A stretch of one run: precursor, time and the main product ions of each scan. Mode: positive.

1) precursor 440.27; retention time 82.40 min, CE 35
231.24 [0.769] 283.36 [0.376] 329.41 [0.225] 362.07 [0.603] 377.04 [0.143] 393.21 [0.143] 394.71 [0.252] 420.68 [0.781] 422.24 [1.000]

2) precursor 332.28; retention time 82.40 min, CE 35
121.20 [0.517] 237.30 [0.930] 239.28 [0.523] 265.48 [0.859] 282.83 [0.620] 286.29 [0.825] 287.20 [0.504] 288.17 [0.370] 314.10 [1.000] 315.17 [0.597]

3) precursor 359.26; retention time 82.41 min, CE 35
197.04 [0.123] 253.41 [0.145] 265.24 [0.207] 266.28 [0.214] 275.30 [0.214] 310.85 [0.122] 329.09 [0.291] 341.50 [0.265] 342.37 [1.000] 343.24 [0.131]

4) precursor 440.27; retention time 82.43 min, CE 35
299.05 [0.443] 340.75 [0.212] 351.55 [0.579] 352.19 [0.433] 370.43 [0.598] 379.47 [0.274] 398.27 [0.183] 412.60 [0.444] 422.28 [1.000] 423.04 [0.833]

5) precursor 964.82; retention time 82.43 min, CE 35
414.81 [0.624] 945.58 [1.000]

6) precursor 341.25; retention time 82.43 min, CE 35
109.85 [0.038] 111.90 [0.061] 133.04 [0.047] 271.09 [0.067] 293.04 [0.155] 296.35 [0.039] 311.24 [0.095] 324.23 [1.000]

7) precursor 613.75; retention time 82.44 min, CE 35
270.28 [0.217] 311.16 [0.215] 383.34 [0.368] 397.39 [0.179] 455.22 [0.142] 511.20 [0.388] 582.54 [0.366] 593.76 [0.240] 595.67 [0.764] 596.36 [1.000]

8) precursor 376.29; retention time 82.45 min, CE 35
190.05 [0.053] 271.00 [0.059] 276.58 [0.105] 305.05 [0.087] 327.22 [0.326] 328.49 [0.087] 341.22 [1.000] 345.22 [0.151] 358.58 [0.624] 359.26 [0.484]

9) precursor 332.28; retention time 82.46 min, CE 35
123.19 [0.070] 149.09 [0.157] 186.94 [0.195] 222.47 [0.150] 223.18 [0.256] 253.16 [0.159] 265.50 [0.199] 301.13 [0.321] 314.95 [1.000] 323.26 [0.982]

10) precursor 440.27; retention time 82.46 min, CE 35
145.01 [0.201] 279.35 [0.514] 325.31 [0.466] 384.93 [0.647] 387.21 [0.198] 393.25 [0.610] 404.11 [0.177] 404.96 [0.158] 419.14 [1.000] 422.28 [0.723]

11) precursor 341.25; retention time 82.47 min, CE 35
117.38 [0.054] 135.42 [0.052] 162.94 [0.065] 206.37 [0.156] 244.10 [0.090] 245.32 [0.058] 247.62 [0.044] 293.12 [0.250] 307.32 [0.074] 324.25 [1.000]

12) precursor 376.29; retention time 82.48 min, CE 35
215.02 [0.085] 285.22 [0.117] 323.18 [0.130] 327.34 [0.179] 334.86 [0.159] 340.76 [0.109] 341.39 [1.000] 345.30 [0.087] 357.98 [0.289] 359.06 [0.965]

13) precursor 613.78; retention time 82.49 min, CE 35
401.09 [0.316] 409.34 [0.383] 411.46 [0.313] 448.80 [0.305] 498.37 [0.407] 555.68 [0.287] 577.70 [0.293] 579.11 [0.293] 595.40 [0.963] 596.55 [1.000]

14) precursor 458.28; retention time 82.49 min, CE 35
391.39 [0.073] 412.21 [1.000] 415.79 [0.163] 426.73 [0.521] 440.31 [0.372]

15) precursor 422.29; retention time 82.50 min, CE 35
122.87 [0.182] 244.97 [0.250] 265.27 [1.000] 281.28 [0.272] 355.31 [0.524] 373.30 [0.347] 375.37 [0.255] 387.04 [0.257] 390.95 [0.333] 404.39 [0.686]

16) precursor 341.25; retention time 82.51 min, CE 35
247.06 [0.033] 299.33 [0.031] 323.34 [1.000]

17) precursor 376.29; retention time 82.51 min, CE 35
212.90 [0.040] 274.11 [0.121] 306.47 [0.129] 309.23 [0.042] 327.44 [0.208] 341.35 [1.000] 358.42 [0.376] 359.09 [0.334]

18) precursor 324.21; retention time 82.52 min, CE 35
212.24 [0.036] 268.24 [1.000]

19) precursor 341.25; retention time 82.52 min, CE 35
125.10 [0.031] 294.09 [0.048] 307.39 [0.064] 312.12 [0.038] 325.27 [1.000]

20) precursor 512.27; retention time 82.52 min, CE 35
180.65 [0.455] 253.01 [0.539] 278.15 [0.311] 318.94 [0.412] 375.28 [0.356] 430.10 [0.723] 449.07 [0.889] 480.69 [1.000] 494.39 [0.411] 495.38 [0.540]

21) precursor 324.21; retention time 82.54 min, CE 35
212.20 [0.037] 268.26 [1.000]

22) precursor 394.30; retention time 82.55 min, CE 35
137.31 [0.140] 228.72 [0.098] 271.29 [0.221] 273.01 [0.156] 329.48 [0.173] 336.13 [0.265] 341.28 [1.000] 365.46 [0.228] 375.88 [0.513] 377.78 [0.207]

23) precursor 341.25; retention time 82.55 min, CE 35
307.30 [0.080] 325.28 [1.000]

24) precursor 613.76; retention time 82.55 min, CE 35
338.59 [0.065] 371.85 [0.222] 397.33 [0.097] 413.22 [0.111] 455.11 [0.144] 536.10 [0.472] 567.72 [0.307] 578.25 [0.110] 596.00 [1.000]

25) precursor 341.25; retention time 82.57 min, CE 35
323.31 [1.000]

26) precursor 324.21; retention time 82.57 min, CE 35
212.08 [0.042] 268.18 [1.000]

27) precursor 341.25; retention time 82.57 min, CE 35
307.35 [0.049] 325.26 [1.000]

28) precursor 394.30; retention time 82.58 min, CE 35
172.94 [0.116] 229.10 [0.103] 312.59 [0.200] 323.34 [0.346] 327.39 [0.161] 331.11 [0.091] 334.44 [0.187] 341.29 [1.000] 376.23 [0.658] 377.28 [0.687]

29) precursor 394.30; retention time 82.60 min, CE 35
341.59 [0.130] 376.66 [1.000]

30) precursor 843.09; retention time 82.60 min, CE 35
325.99 [0.182] 648.21 [0.479] 698.15 [1.000] 823.04 [0.449] 824.56 [0.245] 825.59 [0.235]

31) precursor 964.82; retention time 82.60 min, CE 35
702.24 [1.000] 892.44 [0.525] 956.21 [0.470]

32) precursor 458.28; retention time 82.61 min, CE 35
208.13 [0.179] 301.19 [0.132] 336.37 [0.260] 387.06 [0.066] 394.12 [0.443] 398.50 [0.165] 412.31 [1.000] 439.79 [0.764]

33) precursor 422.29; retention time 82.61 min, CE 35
144.11 [0.251] 265.28 [1.000] 277.37 [0.210] 328.05 [0.183] 337.22 [0.361] 351.14 [0.159] 355.42 [0.143] 369.36 [0.175] 370.90 [0.135] 404.40 [0.267]

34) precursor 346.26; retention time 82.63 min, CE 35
129.11 [0.285] 169.15 [0.255] 193.09 [0.536] 227.09 [0.382] 251.38 [0.371] 275.24 [0.649] 315.14 [0.264] 325.40 [0.282] 328.04 [1.000] 329.01 [0.558]

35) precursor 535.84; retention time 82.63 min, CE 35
473.60 [0.731] 480.04 [0.257] 490.27 [1.000] 516.96 [0.563] 520.88 [0.365]

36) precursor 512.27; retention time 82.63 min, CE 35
141.34 [0.160] 277.18 [1.000] 495.23 [0.086]

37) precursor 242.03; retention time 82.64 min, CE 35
108.91 [0.200] 200.95 [1.000] 224.33 [0.238] 229.57 [0.151]

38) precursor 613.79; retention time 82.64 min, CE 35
253.14 [0.328] 309.37 [0.335] 402.08 [0.390] 485.36 [0.275] 518.20 [0.329] 524.83 [0.407] 567.64 [0.491] 572.49 [0.453] 579.79 [0.436] 595.30 [1.000]

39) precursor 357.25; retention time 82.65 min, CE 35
149.28 [0.151] 151.22 [0.100] 191.13 [0.051] 199.98 [0.045] 247.17 [0.085] 251.29 [0.237] 264.96 [0.065] 340.56 [0.073] 341.31 [1.000] 344.97 [0.052]

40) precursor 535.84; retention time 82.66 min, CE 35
313.71 [0.268] 331.00 [1.000] 342.06 [0.497] 358.94 [0.497] 407.33 [0.317] 446.79 [0.370] 475.39 [0.634] 488.80 [0.382] 489.49 [0.966] 517.58 [0.396]

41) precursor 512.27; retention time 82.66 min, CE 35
197.20 [0.251] 334.98 [0.307] 341.01 [0.654] 369.79 [0.413] 401.49 [0.707] 405.24 [0.332] 473.02 [0.251] 476.23 [0.359] 495.31 [1.000] 502.82 [0.251]

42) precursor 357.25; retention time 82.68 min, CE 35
153.03 [0.054] 208.16 [0.037] 233.10 [0.076] 251.28 [0.379] 265.31 [0.076] 309.87 [0.197] 323.41 [0.075] 327.94 [0.283] 341.31 [1.000]

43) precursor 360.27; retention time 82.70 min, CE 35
136.96 [0.207] 193.29 [0.317] 197.19 [0.190] 241.26 [0.225] 266.46 [0.279] 274.54 [0.262] 310.30 [0.245] 311.17 [0.221] 342.32 [1.000] 343.23 [0.327]

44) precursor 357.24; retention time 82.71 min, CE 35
247.17 [0.032] 251.17 [0.195] 265.29 [0.082] 314.92 [0.038] 323.35 [0.036] 341.20 [1.000] 349.89 [0.041]

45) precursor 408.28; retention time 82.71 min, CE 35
139.15 [0.322] 213.06 [0.301] 225.39 [0.302] 247.11 [0.822] 281.35 [0.284] 301.34 [0.355] 337.48 [0.758] 341.39 [0.624] 377.11 [0.304] 390.50 [1.000]

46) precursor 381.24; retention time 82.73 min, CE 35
205.06 [0.032] 237.19 [0.054] 293.34 [0.067] 302.00 [0.049] 327.35 [0.049] 335.32 [0.106] 340.15 [0.120] 363.35 [1.000] 364.29 [0.108] 373.29 [0.039]

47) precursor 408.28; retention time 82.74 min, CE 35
158.97 [0.774] 208.69 [0.219] 280.14 [0.261] 300.61 [0.348] 323.44 [0.219] 340.92 [0.778] 363.11 [0.372] 390.59 [1.000] 391.49 [0.326] 400.16 [0.881]

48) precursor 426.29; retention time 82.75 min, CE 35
232.99 [0.063] 269.31 [0.709] 281.19 [0.152] 339.39 [0.359] 379.89 [0.195] 391.33 [0.242] 394.70 [0.091] 408.14 [1.000] 408.77 [0.085]

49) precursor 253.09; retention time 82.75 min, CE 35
138.82 [0.085] 151.09 [0.092] 193.18 [0.253] 196.93 [0.155] 206.90 [0.476] 217.26 [0.077] 235.18 [1.000] 252.96 [0.070]

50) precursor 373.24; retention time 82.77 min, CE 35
155.27 [0.058] 174.91 [0.133] 253.26 [0.059] 265.25 [0.409] 279.34 [0.529] 281.55 [0.185] 291.71 [0.064] 299.03 [0.057] 355.35 [1.000] 356.16 [0.077]

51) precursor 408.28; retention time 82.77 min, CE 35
176.91 [0.365] 261.29 [0.273] 316.20 [0.403] 318.89 [1.000] 323.39 [0.672] 341.60 [0.631] 342.97 [0.427] 343.58 [0.393] 390.39 [0.574] 399.34 [0.554]

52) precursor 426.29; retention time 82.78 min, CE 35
179.26 [0.293] 203.00 [0.784] 237.00 [0.514] 262.93 [0.468] 271.92 [0.342] 310.64 [0.604] 328.02 [0.270] 336.27 [0.317] 380.41 [1.000] 390.71 [0.364]

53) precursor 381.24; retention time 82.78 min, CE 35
151.14 [0.075] 202.97 [0.181] 222.31 [0.256] 317.19 [0.083] 363.29 [1.000]

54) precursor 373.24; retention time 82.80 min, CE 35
173.58 [0.078] 215.05 [0.143] 233.57 [0.223] 265.18 [0.242] 278.34 [0.210] 279.21 [0.094] 311.24 [0.081] 330.28 [0.134] 355.16 [1.000] 356.28 [0.116]

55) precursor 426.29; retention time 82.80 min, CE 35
199.64 [0.497] 212.81 [0.132] 231.49 [0.186] 245.19 [0.463] 265.08 [0.308] 314.51 [0.140] 385.06 [0.326] 398.52 [0.309] 408.24 [1.000] 408.97 [0.193]

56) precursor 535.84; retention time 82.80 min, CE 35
184.01 [0.645] 232.15 [0.696] 309.06 [0.317] 354.73 [0.508] 355.34 [0.253] 450.74 [0.551] 475.54 [0.586] 500.25 [0.401] 500.94 [0.294] 535.64 [1.000]

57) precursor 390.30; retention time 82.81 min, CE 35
191.25 [0.139] 217.20 [0.040] 279.32 [0.085] 327.46 [0.101] 341.37 [1.000] 343.04 [0.040]

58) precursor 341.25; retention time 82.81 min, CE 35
121.07 [0.043] 134.89 [0.080] 211.35 [0.049] 224.25 [0.073] 246.44 [0.059] 288.25 [0.067] 293.54 [0.057] 306.46 [0.123] 307.38 [0.091] 324.33 [1.000]

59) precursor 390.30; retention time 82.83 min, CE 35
341.34 [1.000] 355.09 [0.037] 359.14 [0.129] 372.76 [0.098]

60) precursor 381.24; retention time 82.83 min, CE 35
279.27 [0.132] 305.23 [0.045] 336.23 [0.091] 356.70 [0.096] 363.33 [1.000] 364.49 [0.110]

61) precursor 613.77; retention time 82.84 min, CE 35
296.11 [0.336] 440.94 [0.164] 467.40 [0.096] 546.57 [0.233] 565.38 [0.157] 605.61 [1.000]

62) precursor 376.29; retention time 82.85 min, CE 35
123.32 [0.119] 174.93 [0.069] 233.42 [0.259] 281.12 [0.060] 314.91 [0.077] 318.22 [0.067] 341.28 [1.000] 344.83 [0.088] 358.85 [0.534]

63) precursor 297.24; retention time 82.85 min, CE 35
125.07 [0.036] 138.91 [0.038] 196.98 [0.037] 239.19 [0.140] 253.14 [0.053] 261.11 [0.030] 279.17 [1.000]

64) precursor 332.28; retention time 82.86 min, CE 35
162.99 [0.238] 187.27 [0.137] 200.66 [0.295] 251.34 [0.173] 252.74 [0.385] 295.87 [0.177] 297.47 [0.249] 299.88 [0.274] 313.76 [0.320] 315.26 [1.000]

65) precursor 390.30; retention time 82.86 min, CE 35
204.33 [0.035] 257.35 [0.067] 283.20 [0.049] 341.37 [1.000] 359.07 [0.091] 369.92 [0.105]

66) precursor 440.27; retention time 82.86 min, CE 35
147.03 [0.373] 201.24 [0.492] 218.90 [0.482] 229.02 [0.705] 349.28 [0.494] 356.43 [0.315] 366.48 [0.648] 380.40 [0.493] 421.84 [0.473] 423.31 [1.000]

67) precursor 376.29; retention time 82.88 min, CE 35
109.18 [0.070] 156.99 [0.048] 291.23 [0.087] 323.15 [0.103] 327.10 [0.120] 334.43 [0.054] 340.20 [0.114] 341.17 [1.000] 358.04 [0.237] 359.05 [0.459]

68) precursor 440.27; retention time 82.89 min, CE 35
216.55 [0.969] 228.07 [0.455] 231.36 [0.910] 353.14 [1.000] 406.53 [0.586] 422.72 [0.837]

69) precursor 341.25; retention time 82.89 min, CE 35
148.08 [0.032] 163.69 [0.036] 293.03 [0.050] 298.24 [0.054] 306.74 [0.034] 307.56 [0.038] 311.22 [0.057] 314.41 [0.033] 319.82 [0.056] 324.38 [1.000]

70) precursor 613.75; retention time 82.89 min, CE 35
226.48 [0.307] 291.39 [0.489] 441.40 [0.174] 590.95 [0.365] 596.03 [1.000] 596.68 [0.076]

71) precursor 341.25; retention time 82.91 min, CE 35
135.00 [0.034] 247.35 [0.056] 323.25 [1.000]

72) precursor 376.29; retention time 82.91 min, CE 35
270.39 [0.292] 292.40 [0.122] 339.07 [0.364] 341.41 [1.000] 358.26 [0.358] 359.38 [0.146]

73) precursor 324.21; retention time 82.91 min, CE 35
268.13 [1.000]

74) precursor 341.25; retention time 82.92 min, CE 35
159.11 [0.052] 166.57 [0.030] 185.09 [0.033] 247.12 [0.057] 325.21 [1.000]

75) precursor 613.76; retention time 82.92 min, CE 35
335.29 [0.230] 383.23 [0.168] 398.20 [0.175] 412.18 [0.096] 567.01 [0.167] 576.97 [0.316] 579.75 [0.152] 588.79 [0.206] 596.06 [1.000]

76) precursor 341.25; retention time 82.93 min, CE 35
247.23 [0.069] 323.28 [1.000]

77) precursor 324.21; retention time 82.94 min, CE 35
212.13 [0.046] 268.23 [1.000]

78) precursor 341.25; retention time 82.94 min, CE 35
247.25 [0.047] 259.23 [0.072] 325.19 [1.000]

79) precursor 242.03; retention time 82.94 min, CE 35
81.09 [0.066] 94.93 [0.138] 109.18 [0.055] 132.23 [0.090] 147.13 [0.162] 170.07 [0.162] 171.45 [0.109] 186.23 [0.049] 200.86 [1.000] 223.92 [0.166]

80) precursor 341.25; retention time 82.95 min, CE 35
161.91 [0.061] 204.00 [0.051] 248.56 [0.050] 293.34 [0.035] 296.35 [0.043] 306.29 [0.032] 311.32 [0.047] 314.53 [0.047] 323.35 [0.105] 324.28 [1.000]

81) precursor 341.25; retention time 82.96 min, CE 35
135.04 [0.033] 247.23 [0.044] 305.32 [0.038] 323.34 [1.000]

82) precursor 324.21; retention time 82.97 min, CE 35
212.07 [0.051] 268.27 [1.000]

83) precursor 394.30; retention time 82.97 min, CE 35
257.33 [1.000] 284.31 [0.947] 341.07 [0.830]

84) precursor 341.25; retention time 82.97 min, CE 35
247.27 [0.146] 249.26 [0.093] 259.14 [0.043] 311.23 [0.087] 312.40 [0.111] 325.25 [1.000]

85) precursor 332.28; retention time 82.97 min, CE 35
151.01 [0.211] 216.78 [0.384] 241.47 [0.270] 253.11 [0.549] 256.08 [0.373] 267.37 [0.454] 301.02 [0.378] 310.80 [1.000] 314.32 [0.697] 315.14 [0.954]

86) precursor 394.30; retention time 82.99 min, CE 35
172.06 [0.126] 202.23 [0.284] 331.63 [0.190] 341.22 [0.136] 376.33 [0.158] 384.27 [1.000]

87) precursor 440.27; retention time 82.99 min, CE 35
143.13 [0.217] 163.45 [0.165] 245.44 [0.158] 277.35 [0.452] 325.16 [0.224] 331.46 [0.230] 353.53 [0.187] 366.24 [0.309] 405.03 [1.000] 422.29 [0.778]

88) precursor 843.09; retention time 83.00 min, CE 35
661.89 [1.000]

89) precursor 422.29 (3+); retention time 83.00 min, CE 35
217.24 [0.292] 223.28 [0.262] 229.25 [0.357] 265.21 [0.615] 330.15 [0.238] 337.31 [0.204] 355.14 [0.303] 387.18 [0.250] 391.29 [0.279] 403.96 [1.000]

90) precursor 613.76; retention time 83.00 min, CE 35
388.15 [0.345] 455.21 [0.319] 487.01 [0.381] 568.27 [1.000] 596.40 [0.502]

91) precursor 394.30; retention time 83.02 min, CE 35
213.23 [0.237] 214.19 [0.208] 364.75 [0.364] 376.32 [1.000] 377.07 [0.102]

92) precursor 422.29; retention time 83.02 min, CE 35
189.09 [0.278] 215.24 [0.437] 257.46 [0.278] 265.28 [1.000] 281.09 [0.291] 354.90 [0.287] 357.38 [0.387] 377.02 [0.275] 404.29 [0.519] 405.35 [0.448]

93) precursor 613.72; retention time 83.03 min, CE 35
359.24 [0.934] 474.89 [0.114] 539.53 [0.144] 568.64 [0.159] 595.45 [0.429] 596.43 [0.248] 613.75 [1.000]

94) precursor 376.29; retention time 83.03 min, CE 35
128.17 [0.092] 183.99 [0.083] 198.49 [0.100] 248.94 [0.141] 271.93 [0.100] 275.11 [0.275] 292.05 [0.201] 342.42 [1.000] 343.03 [0.083] 359.09 [0.216]

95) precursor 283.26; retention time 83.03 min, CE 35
109.16 [0.084] 124.86 [0.093] 135.23 [0.083] 149.17 [0.114] 210.97 [0.109] 223.24 [0.154] 224.93 [0.163] 239.24 [0.105] 247.28 [0.330] 265.20 [1.000]

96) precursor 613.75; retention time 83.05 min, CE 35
283.31 [0.790] 422.84 [0.514] 450.81 [0.191] 518.16 [1.000] 567.11 [0.242] 595.85 [0.464]

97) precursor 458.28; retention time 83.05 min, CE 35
149.27 [0.688] 175.24 [0.147] 206.88 [0.189] 258.70 [0.303] 267.10 [0.294] 337.37 [0.391] 395.17 [0.272] 404.95 [0.711] 439.65 [1.000] 441.29 [0.105]

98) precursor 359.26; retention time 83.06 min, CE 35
136.13 [0.103] 155.89 [0.061] 161.14 [0.066] 193.18 [0.077] 243.38 [0.058] 275.38 [0.077] 311.03 [0.072] 329.25 [0.098] 342.24 [1.000] 343.07 [0.193]

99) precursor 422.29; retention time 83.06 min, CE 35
176.97 [0.579] 228.90 [0.352] 261.26 [0.436] 265.20 [0.989] 322.40 [0.453] 337.21 [1.000] 355.20 [0.421] 364.39 [0.325] 380.01 [0.299] 404.19 [0.431]

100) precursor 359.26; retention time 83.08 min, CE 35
229.23 [0.032] 247.20 [0.086] 255.35 [0.039] 265.41 [0.056] 315.27 [0.143] 323.11 [0.056] 341.35 [1.000]

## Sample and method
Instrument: LTQ-FT (Thermo Fisher Scientific)
Sample: a blank or control run
Project: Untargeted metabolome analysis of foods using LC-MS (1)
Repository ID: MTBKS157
